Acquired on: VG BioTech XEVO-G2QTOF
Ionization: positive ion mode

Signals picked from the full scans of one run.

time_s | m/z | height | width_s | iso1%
225 | 620.747 | 8.9e2 | 1 | -
225 | 227.126 | 7.8e2 | 1 | -
225 | 191.143 | 7.3e2 | 4 | -
225 | 1210.502 | 6.5e2 | 1 | -
226 | 365.134 | 1.6e3 | 3 | -
226 | 1237.487 | 5.2e2 | 1 | -
226 | 1013.921 | 1.2e3 | 1 | -
226 | 843.285 | 1.0e3 | 1 | -
226 | 818.339 | 7.5e2 | 3 | -
226 | 821.319 | 6.7e2 | 1 | -
226 | 289.165 | 7.4e2 | 3 | -
226 | 690.293 | 1.4e3 | 3 | 23
226 | 428.146 | 1.0e3 | 3 | 34
226 | 359.168 | 1.0e3 | 1 | -
226 | 438.230 | 7.3e2 | 2 | -
226 | 85.029 | 1.6e3 | 4 | -
226 | 225.168 | 1.5e3 | 4 | -
226 | 921.411 | 1.3e3 | 1 | -
226 | 217.072 | 1.1e3 | 4 | -
226 | 808.860 | 6.5e2 | 1 | -
226 | 435.148 | 1.5e3 | 2 | -
226 | 808.351 | 1.4e3 | 3 | -
226 | 1210.522 | 1.0e3 | 2 | 95
226 | 155.106 | 8.3e2 | 2 | -
226 | 297.112 | 6.9e2 | 2 | -
226 | 458.163 | 5.7e2 | 1 | -
226 | 1210.037 | 5.5e2 | 2 | -
226 | 1237.463 | 5.2e2 | 2 | -
226 | 603.268 | 1.1e3 | 3 | 44
226 | 215.128 | 1.0e3 | 3 | -
226 | 621.243 | 9.2e2 | 4 | -
226 | 1236.495 | 7.3e2 | 1 | -
226 | 590.202 | 7.2e2 | 1 | 44
226 | 657.329 | 6.7e2 | 1 | -
226 | 659.274 | 1.5e3 | 2 | 40
226 | 827.333 | 1.2e3 | 3 | -
226 | 253.144 | 9.1e2 | 2 | -
226 | 428.158 | 7.1e2 | 2 | -
226 | 842.273 | 1.3e3 | 1 | -
226 | 396.194 | 1.2e3 | 2 | -
226 | 193.050 | 1.1e3 | 3 | -
226 | 169.050 | 8.6e2 | 2 | -
226 | 438.235 | 7.1e2 | 3 | -
226 | 1236.458 | 6.7e2 | 1 | -
226 | 422.149 | 5.9e2 | 3 | -
226 | 1407.609 | 5.8e2 | 2 | 90
226 | 657.340 | 5.7e2 | 3 | -
227 | 391.124 | 1.2e3 | 3 | -
227 | 806.421 | 8.1e2 | 2 | -
227 | 227.128 | 7.5e2 | 3 | -
227 | 821.334 | 6.8e2 | 1 | 45
227 | 209.119 | 6.6e2 | 2 | -
227 | 1210.013 | 6.4e2 | 3 | -
227 | 73.029 | 6.2e2 | 1 | -
227 | 199.060 | 5.3e2 | 4 | -
227 | 806.401 | 1.3e3 | 2 | -
227 | 260.085 | 1.1e3 | 3 | 21
227 | 815.832 | 1.1e3 | 3 | -
227 | 325.112 | 1.0e3 | 3 | -
227 | 808.848 | 1.0e3 | 3 | -
227 | 157.049 | 1.0e3 | 3 | -
227 | 235.134 | 5.4e2 | 3 | -
227 | 1012.926 | 1.1e3 | 2 | -
227 | 922.419 | 7.0e2 | 2 | -
227 | 603.777 | 5.7e2 | 1 | -
227 | 503.091 | 7.1e2 | 4 | 23
227 | 800.359 | 6.3e2 | 2 | 70
227 | 1013.928 | 1.2e3 | 2 | 57
227 | 690.285 | 1.1e3 | 1 | 28
227 | 809.354 | 6.8e2 | 2 | -
227 | 414.224 | 6.3e2 | 3 | -
227 | 109.028 | 6.2e2 | 2 | -
227 | 491.209 | 6.2e2 | 2 | -
227 | 245.139 | 1.4e3 | 3 | -
227 | 611.255 | 9.1e2 | 3 | -
227 | 209.116 | 6.6e2 | 3 | -
227 | 659.261 | 5.6e2 | 1 | 51
227 | 139.040 | 5.3e2 | 2 | -
227 | 603.261 | 1.0e3 | 1 | -
227 | 659.294 | 9.9e2 | 2 | -
227 | 808.838 | 8.0e2 | 1 | 21
227 | 523.191 | 1.3e3 | 4 | -
227 | 435.148 | 1.2e3 | 1 | -
227 | 817.839 | 1.2e3 | 3 | 23
227 | 501.091 | 8.1e2 | 4 | -
227 | 339.110 | 6.6e2 | 2 | -
227 | 921.436 | 6.5e2 | 1 | -
228 | 502.293 | 1.3e3 | 3 | 27
228 | 620.745 | 9.6e2 | 1 | -
228 | 657.329 | 6.2e2 | 1 | -
228 | 359.174 | 1.6e3 | 1 | -
228 | 806.405 | 1.1e3 | 1 | 33
228 | 253.142 | 7.9e2 | 1 | -
228 | 659.274 | 8.5e2 | 1 | -
228 | 491.216 | 5.3e2 | 1 | -
228 | 1014.414 | 5.3e2 | 1 | -
228 | 843.292 | 8.7e2 | 2 | 39
228 | 603.772 | 5.6e2 | 1 | -
228 | 414.665 | 5.1e2 | 1 | -
228 | 417.172 | 1.8e3 | 5 | -
228 | 608.290 | 9.6e2 | 3 | 40
228 | 423.151 | 5.6e2 | 2 | 46
228 | 963.289 | 5.6e2 | 1 | 51
228 | 523.203 | 8.1e2 | 1 | -
228 | 619.756 | 6.7e2 | 1 | -
228 | 201.163 | 5.2e2 | 2 | -
228 | 611.257 | 5.1e2 | 1 | -
229 | 414.164 | 9.3e2 | 4 | -
229 | 1013.434 | 5.8e2 | 1 | -
229 | 449.111 | 1.1e3 | 3 | -
229 | 401.159 | 8.9e2 | 3 | -
229 | 359.172 | 1.6e3 | 2 | 28
229 | 223.056 | 5.1e2 | 1 | -
229 | 603.258 | 5.1e2 | 1 | -
229 | 527.225 | 5.7e2 | 1 | -
230 | 963.276 | 1.3e3 | 1 | 52
230 | 654.257 | 5.3e2 | 3 | -
230 | 359.167 | 8.6e2 | 1 | -
230 | 225.149 | 7.1e2 | 2 | -
230 | 265.107 | 6.0e2 | 1 | -
230 | 592.295 | 6.7e2 | 2 | -
230 | 933.253 | 1.6e3 | 1 | -
230 | 964.289 | 6.7e2 | 3 | 35
230 | 153.128 | 5.2e2 | 2 | -
230 | 567.186 | 9.8e2 | 3 | 35
230 | 259.086 | 5.3e2 | 1 | -
231 | 365.135 | 1.3e3 | 2 | -
231 | 158.961 | 1.1e3 | 5 | -
232 | 135.116 | 7.0e2 | 3 | -
232 | 175.148 | 6.7e2 | 2 | -
232 | 1020.483 | 6.0e2 | 1 | -
232 | 233.120 | 5.5e2 | 1 | -
232 | 301.179 | 8.5e2 | 2 | -
232 | 207.138 | 1.5e3 | 3 | -
232 | 301.173 | 5.9e2 | 1 | -
232 | 225.149 | 1.6e3 | 2 | -
232 | 185.081 | 1.3e3 | 1 | 9
232 | 139.075 | 1.0e3 | 1 | -
233 | 1019.470 | 1.6e3 | 1 | 29
233 | 325.144 | 7.8e2 | 1 | -
233 | 175.075 | 7.0e2 | 2 | -
233 | 589.246 | 6.8e2 | 1 | -
233 | 123.079 | 5.3e2 | 2 | -
233 | 122.027 | 8.3e2 | 2 | -
233 | 471.118 | 5.8e2 | 1 | -
233 | 1235.435 | 1.5e3 | 2 | -
233 | 471.124 | 7.1e2 | 3 | -
233 | 309.116 | 5.7e2 | 1 | -
234 | 1222.328 | 5.6e2 | 1 | -
234 | 1236.447 | 7.0e2 | 2 | -
234 | 1018.464 | 1.2e3 | 1 | -
234 | 441.252 | 5.4e2 | 1 | -
234 | 450.111 | 1.7e3 | 4 | -
234 | 1221.303 | 1.2e3 | 2 | -
234 | 1275.243 | 6.3e2 | 1 | -
234 | 649.115 | 6.4e2 | 3 | -
234 | 590.277 | 5.2e2 | 2 | -
234 | 182.081 | 1.0e3 | 3 | -
234 | 471.129 | 6.4e2 | 1 | -
235 | 227.165 | 5.4e2 | 1 | -
235 | 145.049 | 5.1e2 | 2 | -
235 | 129.054 | 5.4e2 | 4 | -
235 | 625.298 | 5.7e2 | 1 | -
235 | 615.173 | 5.3e2 | 3 | -
235 | 612.109 | 6.6e2 | 1 | -
235 | 321.144 | 5.5e2 | 3 | -
235 | 1221.322 | 1.2e3 | 3 | -
235 | 1275.221 | 6.0e2 | 3 | -
235 | 164.070 | 5.7e2 | 1 | -
236 | 626.300 | 8.0e2 | 1 | -
236 | 1221.308 | 8.5e2 | 0 | -
236 | 406.206 | 5.4e2 | 3 | -
236 | 624.278 | 8.6e2 | 1 | -
236 | 608.302 | 8.1e2 | 1 | 43
236 | 185.084 | 5.3e2 | 1 | -
236 | 309.114 | 5.2e2 | 1 | -
236 | 525.210 | 6.2e2 | 1 | 25
237 | 363.152 | 8.8e2 | 2 | -
237 | 626.301 | 5.3e2 | 2 | -
237 | 370.244 | 7.8e2 | 2 | -
237 | 1227.384 | 7.5e2 | 1 | -
237 | 476.194 | 8.9e2 | 3 | -
237 | 501.259 | 5.3e2 | 2 | -
238 | 522.218 | 6.8e2 | 1 | -
238 | 519.260 | 6.0e2 | 2 | -
238 | 425.304 | 1.0e3 | 2 | 30
238 | 522.212 | 7.9e2 | 3 | 34
238 | 329.247 | 6.6e2 | 2 | -
238 | 167.070 | 1.0e3 | 4 | -
238 | 624.282 | 8.2e2 | 1 | -
238 | 606.267 | 8.2e2 | 1 | 37
239 | 387.201 | 5.2e2 | 2 | -
239 | 407.292 | 8.2e2 | 2 | -
239 | 613.151 | 5.7e2 | 1 | -
239 | 453.263 | 5.5e2 | 2 | -
239 | 371.207 | 6.8e2 | 2 | -
239 | 606.286 | 5.7e2 | 2 | -
239 | 608.283 | 5.5e2 | 2 | -
239 | 182.080 | 1.6e3 | 1 | -
239 | 344.149 | 1.2e3 | 3 | -
